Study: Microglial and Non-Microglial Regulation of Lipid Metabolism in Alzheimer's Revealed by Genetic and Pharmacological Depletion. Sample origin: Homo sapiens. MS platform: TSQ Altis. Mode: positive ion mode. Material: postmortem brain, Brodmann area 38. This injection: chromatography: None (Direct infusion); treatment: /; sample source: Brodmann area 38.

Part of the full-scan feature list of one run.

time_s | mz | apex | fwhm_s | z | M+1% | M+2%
4 | 517.7 | 2.9e5 | 9 | - | - | -
4 | 495.9 | 2.2e5 | 7 | - | - | -
4 | 753.7 | 7.3e4 | 10 | - | - | -
5 | 723.0 | 6.7e4 | 7 | - | - | -
5 | 692.7 | 6.0e4 | 4 | - | - | -
7 | 611.9 | 1.6e5 | 3 | - | - | -
7 | 657.0 | 1.2e5 | 6 | - | - | -
7 | 777.0 | 4.7e4 | 5 | - | - | -
8 | 614.9 | 1.8e5 | 8 | - | - | -
8 | 525.5 | 1.7e5 | 7 | - | - | -
8 | 610.5 | 1.2e5 | 10 | - | - | -
8 | 711.1 | 1.0e5 | 6 | - | - | -
8 | 679.8 | 9.6e4 | 4 | - | - | -
9 | 625.0 | 4.8e5 | 7 | - | - | -
9 | 520.4 | 1.7e5 | 7 | - | - | -
9 | 713.3 | 8.4e4 | 9 | - | - | -
9 | 664.7 | 7.2e4 | 7 | - | - | -
9 | 690.6 | 7.1e4 | 5 | - | - | -
10 | 647.8 | 1.2e5 | 8 | - | - | -
10 | 532.6 | 2.0e5 | 6 | - | - | -
10 | 607.8 | 5.9e4 | 6 | - | - | -
11 | 583.7 | 2.3e6 | 10 | - | - | -
11 | 715.2 | 8.4e4 | 8 | - | - | -
13 | 494.4 | 1.2e5 | 7 | - | - | -
13 | 720.2 | 7.9e4 | 12 | - | - | -
13 | 848.0 | 5.2e4 | 7 | - | - | -
13 | 821.0 | 4.9e4 | 6 | - | - | -
13 | 757.8 | 4.3e4 | 4 | - | - | -
13 | 770.0 | 3.1e4 | 5 | - | - | -
14 | 618.1 | 3.2e5 | 4 | - | - | -
14 | 641.8 | 2.5e5 | 4 | - | - | -
14 | 565.5 | 8.6e4 | 7 | - | - | -
14 | 741.9 | 5.9e4 | 4 | - | - | -
15 | 847.2 | 7.5e4 | 7 | - | - | -
16 | 572.3 | 3.1e5 | 6 | - | - | -
16 | 707.5 | 1.0e5 | 13 | - | - | -
17 | 721.4 | 4.8e5 | 3 | - | - | -
